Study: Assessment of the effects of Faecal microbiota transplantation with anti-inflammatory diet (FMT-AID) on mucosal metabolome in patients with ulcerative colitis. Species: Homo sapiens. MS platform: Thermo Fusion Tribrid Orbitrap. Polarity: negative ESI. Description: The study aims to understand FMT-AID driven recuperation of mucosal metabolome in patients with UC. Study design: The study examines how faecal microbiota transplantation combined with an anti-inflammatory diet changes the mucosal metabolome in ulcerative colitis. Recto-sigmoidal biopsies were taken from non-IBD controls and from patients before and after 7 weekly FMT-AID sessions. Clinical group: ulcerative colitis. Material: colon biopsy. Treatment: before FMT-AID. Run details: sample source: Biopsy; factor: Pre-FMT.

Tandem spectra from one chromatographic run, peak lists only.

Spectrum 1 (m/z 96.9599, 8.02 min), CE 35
51.2717:2 52.1067:2 54.5611:2 55.1971:2 57.1441:2 67.6279:2 74.1160:2 78.9587:44 79.9570:44 96.9598:100

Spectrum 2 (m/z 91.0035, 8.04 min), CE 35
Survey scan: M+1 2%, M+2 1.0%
60.3432:100 60.4698:88 67.2321:83 68.9142:78 71.5283:81 72.1875:94 76.1674:86 79.2584:89 80.5862:83 80.6358:86

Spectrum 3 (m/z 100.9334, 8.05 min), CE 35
60.9985:19 83.9305:47 100.9334:100

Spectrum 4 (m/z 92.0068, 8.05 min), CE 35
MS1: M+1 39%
53.6799:83 55.2343:82 85.0153:100

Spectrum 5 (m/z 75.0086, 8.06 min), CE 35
51.3387:11 52.4153:11 75.0085:100

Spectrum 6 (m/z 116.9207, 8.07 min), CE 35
71.0500:3 73.0291:6 99.9255:100 100.9256:2

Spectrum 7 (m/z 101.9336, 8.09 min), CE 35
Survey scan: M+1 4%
50.3429:91 65.5076:81 66.9879:92 75.7642:88 83.9304:99 91.8562:100

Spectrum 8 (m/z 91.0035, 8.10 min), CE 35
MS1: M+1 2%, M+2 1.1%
60.7108:100

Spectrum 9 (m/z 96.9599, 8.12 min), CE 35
60.0278:2 61.9438:2 78.9587:44 79.9571:42 81.9753:2 96.9598:100

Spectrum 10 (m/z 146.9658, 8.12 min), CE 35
52.0491:3 54.9609:3 61.8972:3 61.9881:100 77.9622:3 87.9293:3 101.0242:5 102.9318:7 141.9955:3

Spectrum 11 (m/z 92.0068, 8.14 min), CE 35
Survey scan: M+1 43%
54.6108:76 55.5013:77 71.9489:82 81.3684:83 84.7655:73 88.7784:100

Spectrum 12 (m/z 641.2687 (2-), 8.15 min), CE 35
96.0088:26 109.0167:29 124.0401:32 168.0299:100 173.5348:46 173.5444:23 203.0819:16 250.0830:25 331.1409:16 420.1899:11

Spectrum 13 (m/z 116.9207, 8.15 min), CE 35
73.0292:6 99.9255:100 100.9257:3

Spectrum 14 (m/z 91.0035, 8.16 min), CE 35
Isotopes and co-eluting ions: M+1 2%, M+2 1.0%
50.1319:91 52.7772:88 55.1630:88 58.0512:100 58.6935:87 58.7024:87 60.4455:87 64.6510:84 66.3554:81 69.7605:83

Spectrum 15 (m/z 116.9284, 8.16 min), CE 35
73.0291:5 99.9255:100 100.9256:3 116.9282:83

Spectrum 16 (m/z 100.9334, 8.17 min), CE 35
78.7224:27 83.9306:42 100.9333:100

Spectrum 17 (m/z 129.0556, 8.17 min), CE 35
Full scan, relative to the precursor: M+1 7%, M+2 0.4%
61.9880:8 73.9486:4 85.0291:9 97.9310:8 98.9389:100 129.0556:11

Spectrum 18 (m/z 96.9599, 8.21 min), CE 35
65.8821:2 78.9587:44 79.9571:50 96.9598:100

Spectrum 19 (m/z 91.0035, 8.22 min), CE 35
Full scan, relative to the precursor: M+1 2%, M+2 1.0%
53.1616:85 58.9290:82 61.2542:86 61.3752:73 71.3097:100 72.1818:95 81.1619:88 81.6891:99

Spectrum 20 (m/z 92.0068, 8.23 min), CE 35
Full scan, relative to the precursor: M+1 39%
54.4899:91 57.5225:75 60.8392:68 77.4339:94 78.1575:100 83.1607:79 84.6631:81

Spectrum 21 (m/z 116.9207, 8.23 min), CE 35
73.0292:6 99.9255:100 100.9259:2

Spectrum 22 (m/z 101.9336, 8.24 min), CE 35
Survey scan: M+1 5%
72.2305:86 74.8596:94 77.4563:100 82.6593:98

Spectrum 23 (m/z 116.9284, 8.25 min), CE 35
73.0292:6 99.9255:100 100.9256:2 116.9282:80

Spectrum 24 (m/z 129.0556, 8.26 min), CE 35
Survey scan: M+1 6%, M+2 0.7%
61.0409:4 63.0575:4 63.8880:4 85.0292:5 97.9311:10 98.9388:100 129.0556:13

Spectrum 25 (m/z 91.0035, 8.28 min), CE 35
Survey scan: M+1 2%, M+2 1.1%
56.5937:100 72.1824:92 75.0322:94 76.1606:84 87.2728:86

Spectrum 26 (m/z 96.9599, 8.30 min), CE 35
56.0073:2 78.9587:44 78.9938:2 79.9570:45 96.9598:100

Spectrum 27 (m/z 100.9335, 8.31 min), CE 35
82.9081:19 83.9307:33 100.9332:100

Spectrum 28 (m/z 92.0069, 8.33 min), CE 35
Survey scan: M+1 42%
53.8525:81 56.0397:88 61.6544:82 77.4770:100

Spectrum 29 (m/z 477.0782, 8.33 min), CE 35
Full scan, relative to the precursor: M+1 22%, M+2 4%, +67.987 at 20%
113.0212:3 121.0292:13 121.0656:12 149.0604:9 180.9723:6 187.0011:8 193.0503:100 261.0378:20 261.0740:6 409.0898:20

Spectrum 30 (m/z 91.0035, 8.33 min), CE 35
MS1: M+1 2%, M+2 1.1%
51.0766:97 53.6424:94 55.2334:99 58.7263:100 72.9402:99 77.0157:82 77.5442:97 81.8654:94

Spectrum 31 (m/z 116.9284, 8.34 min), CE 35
73.0292:6 99.9255:100 100.9256:3 116.9282:84

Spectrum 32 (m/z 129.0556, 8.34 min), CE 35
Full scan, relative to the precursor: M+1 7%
85.0293:9 88.9939:4 97.9311:7 98.9389:100 129.0557:13

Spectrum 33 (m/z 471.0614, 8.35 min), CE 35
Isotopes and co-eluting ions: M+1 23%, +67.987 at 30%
96.9598:4 118.9662:8 146.9972:95 161.0127:4 175.0286:100 193.0504:6 227.7941:4 248.9717:7 323.0452:28 451.4484:4

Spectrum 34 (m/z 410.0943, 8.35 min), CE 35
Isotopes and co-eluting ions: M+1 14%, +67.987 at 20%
102.9495:9 121.0292:16 121.0656:17 122.0327:15 122.0688:9 188.0043:9 193.0503:100 194.0536:64 261.0742:10 262.0766:9

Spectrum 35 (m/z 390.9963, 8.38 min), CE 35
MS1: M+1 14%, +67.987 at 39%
99.0450:8 118.9660:8 146.9607:84 146.9972:27 174.9557:27 174.9922:100 206.0960:4 217.2300:4 323.0090:11 367.8081:5

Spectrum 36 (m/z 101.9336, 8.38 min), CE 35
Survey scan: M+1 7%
54.5689:100 58.4467:75 67.6192:74 81.9949:81 83.9307:89 84.5506:84 93.9075:81

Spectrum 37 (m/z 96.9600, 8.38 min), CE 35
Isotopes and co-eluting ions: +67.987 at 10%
59.8897:2 61.9728:2 66.9374:2 68.9139:2 71.0316:2 78.9587:43 79.9570:44 96.9598:100

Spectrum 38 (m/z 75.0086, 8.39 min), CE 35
55.1944:14 55.3345:15 59.1557:16 61.9785:16 67.7433:16 75.0085:100

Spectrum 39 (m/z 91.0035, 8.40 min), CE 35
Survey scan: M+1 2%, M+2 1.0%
50.8180:86 61.3538:88 63.2891:91 67.1992:84 71.8317:100 76.3365:79 82.3648:92 84.5154:98

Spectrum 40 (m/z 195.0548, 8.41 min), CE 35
59.0136:21 72.0619:9 80.8726:9 91.0379:11 104.0651:9 104.9286:100 123.0332:12 132.8274:9 132.9350:16 177.9023:11

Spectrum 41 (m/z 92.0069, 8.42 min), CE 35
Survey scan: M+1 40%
51.9649:100 52.7268:75 54.6070:88 57.5069:88 60.3508:82 66.8941:93 74.9434:85 89.7764:93

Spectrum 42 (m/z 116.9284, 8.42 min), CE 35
73.0292:5 99.9255:100 100.9257:4 116.9282:83

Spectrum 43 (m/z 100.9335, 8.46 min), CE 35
83.9305:41 86.0616:16 100.9333:100

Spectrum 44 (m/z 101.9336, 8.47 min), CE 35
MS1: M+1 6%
56.3918:64 70.8033:65 80.7004:70 83.9307:100

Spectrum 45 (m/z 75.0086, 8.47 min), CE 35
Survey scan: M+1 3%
51.8137:14 52.4326:14 55.9442:19 69.6561:15 75.0084:100

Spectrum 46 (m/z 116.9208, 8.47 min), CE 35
73.0292:5 99.9255:100 100.9257:4

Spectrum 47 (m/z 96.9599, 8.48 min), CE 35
55.0258:2 78.9587:46 79.9571:42 96.9598:100

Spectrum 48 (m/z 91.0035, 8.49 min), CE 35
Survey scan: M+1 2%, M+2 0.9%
56.0508:85 64.0061:82 73.6707:85 81.4920:100 89.3741:91

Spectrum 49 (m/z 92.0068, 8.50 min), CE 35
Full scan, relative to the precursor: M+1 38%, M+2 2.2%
53.2877:88 57.6262:100 70.4081:97 72.1910:82 77.4569:87 77.9555:89 84.9393:87

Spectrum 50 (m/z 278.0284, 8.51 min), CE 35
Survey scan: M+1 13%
51.7905:5 57.1874:6 61.9880:73 64.5978:6 80.8828:7 88.7983:6 160.2054:7 173.5388:100 227.4059:6

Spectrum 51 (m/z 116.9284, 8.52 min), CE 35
71.0500:2 73.0292:6 99.9255:100 100.9256:3 116.9282:77

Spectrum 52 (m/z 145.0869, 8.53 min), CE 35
99.0811:7 99.9254:8 100.9333:100 101.9336:3 115.9204:2 116.9283:2 145.0867:4

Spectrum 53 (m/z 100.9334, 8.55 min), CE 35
64.0376:20 83.9307:61 98.9662:22 100.9333:100

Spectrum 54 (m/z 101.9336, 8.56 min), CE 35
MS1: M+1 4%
50.2508:87 56.3189:100 62.3927:88 77.4763:88

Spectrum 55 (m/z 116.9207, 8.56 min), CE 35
71.0500:2 73.0292:6 99.9255:100 100.9257:4

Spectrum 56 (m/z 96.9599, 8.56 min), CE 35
78.9587:50 79.9571:44 96.9598:100

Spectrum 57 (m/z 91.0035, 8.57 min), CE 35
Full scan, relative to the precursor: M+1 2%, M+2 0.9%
74.0643:89 80.6683:100

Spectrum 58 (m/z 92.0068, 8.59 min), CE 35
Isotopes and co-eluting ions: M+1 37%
50.5003:86 61.0734:100 76.8728:87 85.5485:98

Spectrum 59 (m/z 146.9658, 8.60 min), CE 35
53.7525:2 54.6020:2 57.2896:2 61.7323:3 61.9881:100 98.0686:3 102.9317:6 119.4450:2 121.4415:3 132.6926:3

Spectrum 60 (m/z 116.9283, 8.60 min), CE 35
73.0292:4 99.9255:100 100.9257:3 116.9282:86

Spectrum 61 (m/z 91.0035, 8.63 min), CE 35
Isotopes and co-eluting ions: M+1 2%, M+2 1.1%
56.2510:100 59.6725:76 60.7224:82 67.9847:88 70.1252:85

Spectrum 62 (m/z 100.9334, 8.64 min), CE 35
70.4556:16 73.3380:15 83.9306:33 100.9333:100

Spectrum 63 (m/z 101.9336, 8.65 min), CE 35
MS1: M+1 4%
54.8918:83 64.2119:90 66.2838:81 68.7291:100 75.6639:97 86.5928:90

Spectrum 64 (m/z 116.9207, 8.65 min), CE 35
73.0293:5 99.9255:100 100.9257:3

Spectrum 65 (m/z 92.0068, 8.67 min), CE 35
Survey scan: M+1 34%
50.3993:100 64.6772:96 65.1346:96 65.3071:93 89.8000:91

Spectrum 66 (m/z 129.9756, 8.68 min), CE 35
61.9880:100 88.0401:5 98.9388:3 100.9332:11

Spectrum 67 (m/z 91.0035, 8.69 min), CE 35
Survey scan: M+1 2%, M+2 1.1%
53.1666:81 53.9122:86 54.5572:100 58.2202:83 62.9872:83 64.1123:86 68.5978:83 87.0637:88 88.4797:77

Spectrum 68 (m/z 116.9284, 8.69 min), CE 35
73.0292:4 99.9255:100 100.9256:2 116.9282:83

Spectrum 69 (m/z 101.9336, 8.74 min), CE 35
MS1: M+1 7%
77.9550:100 83.9307:99

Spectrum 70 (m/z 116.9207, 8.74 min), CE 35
73.0292:6 99.9255:100 100.9257:3

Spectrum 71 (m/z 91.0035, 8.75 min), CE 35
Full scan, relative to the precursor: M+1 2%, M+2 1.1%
61.2449:97 78.1847:84 80.6040:96 85.7599:100

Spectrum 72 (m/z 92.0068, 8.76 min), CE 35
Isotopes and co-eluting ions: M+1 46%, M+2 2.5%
50.2954:100 59.0589:87

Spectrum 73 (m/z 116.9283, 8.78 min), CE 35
73.0291:4 99.9255:100 100.9257:2 116.9282:85

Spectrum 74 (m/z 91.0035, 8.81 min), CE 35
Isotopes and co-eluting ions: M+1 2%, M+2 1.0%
51.1611:100 57.5502:81 59.5119:74 64.0005:79 74.1239:79 87.1950:83

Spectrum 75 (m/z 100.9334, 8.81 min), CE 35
79.0139:13 83.9306:38 100.9333:100

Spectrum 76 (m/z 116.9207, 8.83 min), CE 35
73.0292:4 99.9255:100 100.9256:4

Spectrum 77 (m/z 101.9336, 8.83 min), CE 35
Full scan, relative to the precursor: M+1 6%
50.4276:77 63.9081:76 65.7002:100 72.5013:82 83.4518:84

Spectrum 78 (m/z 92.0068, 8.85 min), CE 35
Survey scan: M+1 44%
55.4834:79 55.4950:78 63.4530:81 63.9280:82 66.2956:82 69.2810:90 77.1750:100 77.6461:85 80.7031:79 84.2320:84

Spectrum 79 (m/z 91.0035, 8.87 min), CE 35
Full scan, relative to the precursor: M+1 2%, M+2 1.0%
54.0605:90 60.4632:91 80.9385:100

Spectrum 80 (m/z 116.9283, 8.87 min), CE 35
73.0291:5 99.9254:100 100.9256:5 116.9282:84

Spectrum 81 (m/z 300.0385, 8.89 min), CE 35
199.0509:15 200.0546:27 209.0354:11 210.0386:29 211.0512:21 212.0544:32 237.0303:27 238.0339:100 256.0445:34 300.0352:12

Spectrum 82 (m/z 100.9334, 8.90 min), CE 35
66.9062:19 67.0549:22 72.0143:27 90.0486:21 100.9333:100

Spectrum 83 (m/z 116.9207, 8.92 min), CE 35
73.0292:4 99.9255:100 100.9255:4

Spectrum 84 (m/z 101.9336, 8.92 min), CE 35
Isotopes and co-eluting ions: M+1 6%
52.4339:100 61.1426:85 63.5520:85 65.2433:89 85.3839:95 89.7069:83 93.4901:89

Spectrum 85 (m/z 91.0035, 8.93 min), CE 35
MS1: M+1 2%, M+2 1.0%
55.0070:98 56.8511:91 58.9985:87 65.4856:97 69.6621:91 70.1170:100 74.5614:94

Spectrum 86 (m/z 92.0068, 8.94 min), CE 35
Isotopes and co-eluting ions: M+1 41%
50.9148:93 51.8849:100 53.3264:96 57.8059:98 73.4446:89 85.6202:89

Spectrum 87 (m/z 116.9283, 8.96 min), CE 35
73.0292:4 99.9255:100 100.9256:5 116.9282:78

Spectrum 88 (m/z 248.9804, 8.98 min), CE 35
55.8932:3 68.9954:36 79.9569:5 96.8604:3 112.9853:100 169.0148:3 190.1101:3 203.0562:3

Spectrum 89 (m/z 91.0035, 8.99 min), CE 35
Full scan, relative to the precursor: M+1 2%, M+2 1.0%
61.8095:81 69.4410:80 73.5449:96 76.1144:91 85.2513:100

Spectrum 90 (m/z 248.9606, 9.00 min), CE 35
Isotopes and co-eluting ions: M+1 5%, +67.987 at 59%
68.9955:17 69.8973:3 79.9571:5 112.9853:100 115.1407:3 136.9100:3 162.1363:3 228.7357:3

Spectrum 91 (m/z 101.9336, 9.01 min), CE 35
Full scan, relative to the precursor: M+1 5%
52.6015:100 52.6682:99 54.8494:99 56.6565:91

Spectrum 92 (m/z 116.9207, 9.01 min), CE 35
73.0291:4 99.9255:100 100.9255:4

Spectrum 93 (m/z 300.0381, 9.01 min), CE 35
199.0510:15 200.0547:26 209.0353:12 210.0386:28 211.0511:20 212.0542:33 237.0303:27 238.0339:100 256.0445:35 300.0352:12

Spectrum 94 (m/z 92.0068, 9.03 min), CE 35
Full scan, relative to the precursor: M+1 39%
50.3846:91 50.3862:81 53.6975:83 54.3142:100 55.3327:92 56.8670:85 57.4123:96 61.9571:80 68.1303:90 86.1513:81

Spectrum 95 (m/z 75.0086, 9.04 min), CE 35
57.4567:14 64.1294:14 68.4629:16 75.0085:100

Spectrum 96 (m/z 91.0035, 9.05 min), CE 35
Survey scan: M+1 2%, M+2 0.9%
51.8640:89 58.3571:100 59.2384:98 68.9895:100 76.2314:94

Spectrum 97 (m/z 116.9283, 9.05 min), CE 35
73.0291:4 99.9255:100 100.9256:3 116.9282:86

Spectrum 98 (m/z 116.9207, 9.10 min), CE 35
73.0292:5 99.9255:100 100.9257:4

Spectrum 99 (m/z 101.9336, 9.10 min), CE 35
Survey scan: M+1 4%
50.4635:77 63.0464:90 83.2841:72 84.8234:81 95.7973:87 99.9255:100

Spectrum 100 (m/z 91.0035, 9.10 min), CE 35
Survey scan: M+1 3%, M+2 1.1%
53.3104:97 56.5938:100 58.8337:94 59.3487:87 63.4953:95 67.6760:92 69.2584:90 74.3818:91

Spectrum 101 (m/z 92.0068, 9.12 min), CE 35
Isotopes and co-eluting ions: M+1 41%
52.4734:81 53.3149:87 54.5446:88 57.9163:86 58.1410:89 65.9848:87 69.2004:86 70.5900:100 73.7607:89

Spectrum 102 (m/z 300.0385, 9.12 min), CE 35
199.0510:13 200.0545:26 209.0354:11 210.0386:27 211.0511:24 212.0542:31 237.0303:25 238.0338:100 256.0444:35 300.0349:12

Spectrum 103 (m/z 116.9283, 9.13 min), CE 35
73.0292:4 99.9255:100 100.9256:5 116.9282:83

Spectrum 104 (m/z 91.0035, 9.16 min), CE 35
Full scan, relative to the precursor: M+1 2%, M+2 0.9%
50.6734:96 54.6069:100 67.0463:89 88.6990:90

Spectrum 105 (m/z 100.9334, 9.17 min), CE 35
52.6357:13 83.9306:39 87.2115:12 92.7947:14 98.2853:13 100.9333:100

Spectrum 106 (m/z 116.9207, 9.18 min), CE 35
73.0292:3 99.9255:100 100.9257:4

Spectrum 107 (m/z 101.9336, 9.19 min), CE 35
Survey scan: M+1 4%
54.0165:84 57.8989:100 69.8810:80

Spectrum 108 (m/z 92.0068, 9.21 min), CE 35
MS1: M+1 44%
56.7525:100 67.4934:88 90.4346:94

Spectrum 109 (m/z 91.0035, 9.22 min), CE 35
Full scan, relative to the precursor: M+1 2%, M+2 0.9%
51.2219:92 61.2155:94 65.6065:100 83.7683:98

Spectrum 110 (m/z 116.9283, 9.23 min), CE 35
73.0292:3 99.9255:100 100.9256:5 116.9282:78

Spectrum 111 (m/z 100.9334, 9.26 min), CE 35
80.1049:13 83.9307:59 100.9333:100

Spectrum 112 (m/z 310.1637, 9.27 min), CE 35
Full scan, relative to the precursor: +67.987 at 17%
118.9659:8 146.9608:55 174.9557:72 181.1594:21 183.0118:16 225.1494:19 242.1759:82 244.1315:7 246.1472:6 264.1578:100

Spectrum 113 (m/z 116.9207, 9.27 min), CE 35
73.0291:4 99.9255:100 100.9257:4

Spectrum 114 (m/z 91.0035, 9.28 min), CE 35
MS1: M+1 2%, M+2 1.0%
50.8675:68 64.0390:100 64.1530:71 79.7876:72 83.2596:76

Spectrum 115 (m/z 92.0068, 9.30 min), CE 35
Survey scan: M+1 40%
55.1251:92 55.2770:87 57.6377:88 63.2724:96 63.7907:95 70.1501:100 76.2833:88

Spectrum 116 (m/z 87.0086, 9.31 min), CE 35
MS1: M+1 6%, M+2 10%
51.5936:41 54.5919:43 59.9217:51 87.0084:100

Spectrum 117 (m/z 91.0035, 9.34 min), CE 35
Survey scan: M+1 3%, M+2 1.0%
53.2390:88 57.7075:79 58.7087:78 62.2721:88 71.0324:88 78.7490:73 82.4901:100

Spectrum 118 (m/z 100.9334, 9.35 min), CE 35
57.0342:12 62.0517:10 63.8979:10 68.0951:10 73.9140:12 83.9306:46 100.9333:100
